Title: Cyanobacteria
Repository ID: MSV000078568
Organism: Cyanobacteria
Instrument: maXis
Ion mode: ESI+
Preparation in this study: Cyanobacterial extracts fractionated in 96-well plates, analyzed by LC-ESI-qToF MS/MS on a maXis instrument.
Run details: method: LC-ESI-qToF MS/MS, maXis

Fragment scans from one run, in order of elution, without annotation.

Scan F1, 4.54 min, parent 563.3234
strong (>30%): 148.0910 232.0974 199.1741 303.1376 473.6606 111.1335 512.0010 45.9465 465.2601 253.1393 417.6713 469.2828 282.1638 543.8207 390.3241 169.1041 315.2001 405.2786 128.0613 381.1887 399.2852 472.6649 521.3248 560.3754 388.1918 421.2993 551.7678 239.1761

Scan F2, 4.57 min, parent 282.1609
strong (>30%): 264.1577 255.1517 273.1587 181.0856 223.1143 230.1261
medium (5-30%): 163.9673 205.0994 159.0654 180.0985 221.1200 237.1336 190.0928 234.1426 268.1750 274.1640 256.1725 259.1725 201.1029 231.1345 267.2058 169.1096 246.1415 275.1602 239.1331 182.0966 222.1546 224.1268

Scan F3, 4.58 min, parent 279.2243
strong (>30%): 277.2122 277.1812 273.1655 181.0901 133.1019 190.0930 223.1138 175.1436 238.0908 213.1254 246.1520 277.1427 157.0700 215.1211 157.1534 181.2087 191.0813 169.0731 212.1104 164.0744 188.0969 218.1296 177.0826 198.1082 264.1520 161.1380 205.0509 274.1608

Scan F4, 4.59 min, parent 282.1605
strong (>30%): 273.1642 264.1562 255.1496
medium (5-30%): 223.1147 190.0927 215.1183 232.1206 265.1561 222.9949 189.1119 170.0813 171.1015 249.1495 266.1522 274.1645 164.0744 238.1892 183.0864 199.1027 245.1320 248.1640 182.0951 256.1376 279.9150 153.1275 181.0850 231.1282 241.0483

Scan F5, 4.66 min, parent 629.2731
strong (>30%): 627.2852
medium (5-30%): 547.3588 548.3595
weak (<5%): 626.2709 546.3420 489.3683 545.3500 549.3641 529.3335 463.2943 472.3484

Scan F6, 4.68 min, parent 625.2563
strong (>30%): 547.3571 548.3635
medium (5-30%): 545.3417 546.3408 406.1987 180.9620 529.3444 180.1116 263.1832 154.9973 218.1851 469.8299 623.3803 590.3061 485.1382 565.6639 622.4185 183.1372 400.1323 547.9634
weak (<5%): 120.0964 481.0131 273.1563 494.0030 536.0136 185.1439 188.0093 340.9158

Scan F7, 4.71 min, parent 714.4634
strong (>30%): 389.2444 641.9900 631.2885 282.1869 599.0268 196.1407 573.5206 530.1501 540.3493 365.7271 255.0585 383.1025 227.1750 315.1008 712.7988 419.1894 273.1530 132.9793 300.1920 402.1694 592.3911 250.1649 490.2898 568.5410 641.1330 450.2032 495.2513 502.3087

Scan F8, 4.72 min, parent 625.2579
strong (>30%): 547.3585
medium (5-30%): 548.3602 529.3435 545.3444 155.1031 463.3012 459.1365 468.9029 259.9001 463.3554 511.3160 546.3516 625.2577 492.2573
weak (<5%): 56.0259 282.1735 64.9371 365.7143 233.1110 323.6621 380.1864 490.8584 568.5647 107.0836 168.0960 374.0718 486.8846 211.1488

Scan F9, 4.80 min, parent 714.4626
strong (>30%): 389.2393
medium (5-30%): 390.2415 272.1667 343.2333 345.2405 606.7292 338.9164 445.5157 129.0678 444.2731 672.8579 673.6738 552.0951 571.6306 606.0333 465.1357 547.2422 413.9375 587.7650 142.9698 363.2159 412.0244 476.0591 261.1082 357.7366 502.3290 675.9902 391.2479

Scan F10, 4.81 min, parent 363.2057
strong (>30%): 361.2330 282.1660 283.1764 322.1260 320.6831 291.1270 291.1813 269.1124 137.0519 177.2015 214.1035 286.1563 173.1344 171.0352 256.8898 306.1251 361.6699 361.7026 281.1818 285.8803 238.0693 331.1356 345.1629 264.1563 273.1629 327.6673 129.0746 255.0779

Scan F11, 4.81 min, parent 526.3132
strong (>30%): 489.3579 507.3709 217.1635 508.3668 483.3344 221.1520
medium (5-30%): 66.0082 178.0875 471.3457 179.1089 402.1818 433.6772 495.1324 211.1731 215.1416 261.1404 263.2126 396.2130 176.1539 259.1405 175.1541 463.2831 465.6938 127.1036 212.1709 339.1509 423.3362 263.1867

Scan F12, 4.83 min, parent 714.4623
strong (>30%): 389.2404 502.3309 272.1609
medium (5-30%): 250.1810 366.2342 559.3397 390.2477 452.7498 503.3179 484.3185 400.9098 343.2393 332.8361 529.2028 443.7198 362.1131 201.0014 583.1758 359.1763 635.2564 133.1012 434.9799 515.2535 567.5643 458.0036 539.4577 395.9755 425.4685

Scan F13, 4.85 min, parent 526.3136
strong (>30%): 507.3671 489.3545 211.1658 484.9438 472.3542 490.3560 397.2756
medium (5-30%): 437.0870 448.9718 139.0115 407.2832 166.1127 252.8704 337.2346 273.1567 508.3699 390.2462 129.0453 317.1503 157.0960 425.9837 471.2993 215.1848 374.2072 407.8578 468.1972 491.3654 245.2006

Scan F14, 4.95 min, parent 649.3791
strong (>30%): 529.3497 530.3506
medium (5-30%): 589.3719 590.3679 531.3571
weak (<5%): 532.3555 356.2701 530.4160 592.3696 330.3895 530.0441 500.7952 513.0239 213.2279 531.4026 612.8237 221.8402 529.0336 336.8311 525.1812 479.9319 515.5018 440.7020 543.4265 647.4741 177.1291 270.1387 439.7874

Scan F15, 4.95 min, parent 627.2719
strong (>30%): 547.3591
medium (5-30%): 548.3594 549.3677 319.2769 463.3084 625.2670 133.1034 417.1102 465.2731 351.4105 530.3502 125.0944 528.2187 162.9673 472.7169 529.3613 544.3264 548.4675 589.3826 608.3498 625.3842 395.2153 421.2626 603.2438 174.1336 362.0145 226.9684 360.0971

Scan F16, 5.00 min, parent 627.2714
strong (>30%): 547.3588 548.3578
medium (5-30%): 625.2595 545.3384 463.2894 180.9810 561.4879 187.1161 452.4997 612.2522 380.2867 520.5072 530.3570 576.9439 274.8071 423.2912 497.4602 141.0936 221.1560 158.0428 315.1436 333.2136 385.2017 153.0856 443.4303 462.9791 514.3410 437.2241

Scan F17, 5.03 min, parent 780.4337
strong (>30%): 708.3902 218.9417 603.1021 759.4446 341.1589 322.2748 707.1466 247.1679 257.1324 404.2401 437.2575 315.1507 326.1776 732.3432 468.3306 527.2769 709.3990 161.0900 353.0728 404.1921 408.3322 595.3506 665.3056 157.0960 188.1161 497.3582 322.1712 558.7512

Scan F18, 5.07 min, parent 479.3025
strong (>30%): 335.8967 193.1227 285.9073 392.1746 378.2645 407.7050 420.1237 400.8778 197.0982 235.1548 442.3414 477.3005 149.1296 334.1881 416.8461 111.1188 169.1508 369.1001 439.3201 143.0556 338.2719 370.1792 437.2638 441.7807 287.1808 304.1539 360.1312 192.9347

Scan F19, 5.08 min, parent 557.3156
strong (>30%): 479.3109
medium (5-30%): 497.3177 498.3300 312.6718 480.3150 369.2148 146.1213 318.0902 148.9546 423.2503 330.1580 409.2003 437.3283 555.3806 100.0721 308.1971 101.0015 146.0636 223.1406 398.7045 406.2395 447.2568 246.1489 437.2909 471.9686 482.3637 504.2083 282.1639

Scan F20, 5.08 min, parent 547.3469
strong (>30%): 196.0936 410.2367 446.0664 193.0895 444.6761 452.4702 527.7980 418.1149 478.2939 317.1963 529.3447 426.1256 431.2313 189.0153 207.0366 407.8296 508.3508 311.3042 359.2592 375.1201 467.3190 485.3583 487.2851 177.9946 303.1689 310.1955 524.1555 544.3967

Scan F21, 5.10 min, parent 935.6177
strong (>30%): 479.3119 480.3192 497.3298
medium (5-30%): 478.3127 498.3286 846.8975 798.9877 803.8671 402.2298 319.6611 379.2405 477.2367 636.1243 692.3209 376.2581 413.1038 857.4952 439.1949 884.7158 161.0571 220.9311 480.0583 480.2328 480.3724 481.2583 500.3258 528.3056 483.1289

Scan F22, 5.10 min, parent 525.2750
strong (>30%): 481.3206 508.2852 437.2307 495.2791 480.3187 438.2310 436.2560 448.9673 434.2394 423.2188 507.2734 451.2455 477.2685 502.2170 483.3323 138.8426 390.2377 392.2192 437.2783 452.2555 442.7935 482.3231 163.0715 246.1832 255.0874 377.6995 468.2573
medium (5-30%): 99.0454

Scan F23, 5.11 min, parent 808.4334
strong (>30%): 508.3427 568.3598 294.1692
medium (5-30%): 509.3482 628.3885 356.1982 569.3694 119.0867 187.1213 401.2851 569.3525 186.1367 159.1179 199.1488 419.2973 347.1885 490.3301 285.1707 195.1248 678.9534 688.4031 185.1316 215.1795 582.3780 210.1352 353.1738 628.4571 101.9545

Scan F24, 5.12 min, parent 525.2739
strong (>30%): 481.3198 507.2689 482.3230
medium (5-30%): 437.2314 438.2344 495.2721 507.3692 489.3560 496.2495 490.3612 436.2564 508.2775 451.2336 435.2523 448.2605 471.2549 480.3117 499.3252 477.2781 419.2201 364.1759 424.8318 463.2978 127.1147 407.2258 522.6096 484.9631 96.0886

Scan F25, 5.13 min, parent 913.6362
strong (>30%): 457.3281 458.3343
medium (5-30%): 459.3355 479.3134 258.8296 421.2917 460.3424 475.3524 469.3212 454.3896 564.2402 757.3391 884.4662 910.4740 249.1586 822.6703 203.0804 294.9426 413.2207 395.7769 455.3126 781.4507
weak (<5%): 447.1763 467.2926 155.1387 457.2536 637.3591 826.4252

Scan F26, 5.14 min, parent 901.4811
strong (>30%): 441.2980 830.4224 590.3470 165.0930 575.7775 227.1361 220.9427 407.3991 443.0234 597.2114 650.3583 835.3348 201.0970 189.1574 300.8891 566.3365 397.0569 457.3356 531.2461 446.2148 694.7260 778.5789 530.3223 570.7786 351.2348 443.3461 462.2680 471.2246

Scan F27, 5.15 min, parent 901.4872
strong (>30%): 831.4312 441.2964 830.4404 770.3992 830.4177 445.2087 444.2263 444.3235 457.3212 473.3094 849.0352 442.2947 305.9159 767.2578 225.1397 855.3101 850.8513 387.2509 442.1400 675.4152 445.0743 744.6688 442.2690 443.2329 476.8058 479.3000 898.2161 241.1963

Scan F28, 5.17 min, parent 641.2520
strong (>30%): 265.1399
medium (5-30%): 543.3235 544.3359 641.2610 623.2559 266.1445 626.2538 267.1507 359.1219 165.0891 341.1957
weak (<5%): 261.1806 155.1055 320.1916 596.7598 297.2204 222.2406 167.9724 173.1344 197.1171 407.7170 226.0914 133.9797 167.1094 343.0983 139.0725 161.0976 295.6746

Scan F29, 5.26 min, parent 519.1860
strong (>30%): 479.3108
medium (5-30%): 480.3184 498.3191 498.4995 287.1976 517.3496 481.3090 217.2017 191.1418 497.8375 497.3221 148.0135 311.1215 144.9687 232.1186 166.1279 397.1247 133.0988 173.1239 377.4635 458.1950 277.1082 499.3206 491.0177 516.2295 141.0676 269.1908 404.8405

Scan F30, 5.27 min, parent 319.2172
strong (>30%): 301.2132 317.2076 242.2877 253.1901 263.1416 201.1255
medium (5-30%): 302.2133 105.0691 272.1515 107.0879 197.1295 317.2932 303.2313 157.1002 226.1745 307.2580 281.1603 155.0348 200.1106 201.1452 183.1295 201.1650 228.1273 256.1631 161.0648 182.0725 227.1213 266.1593
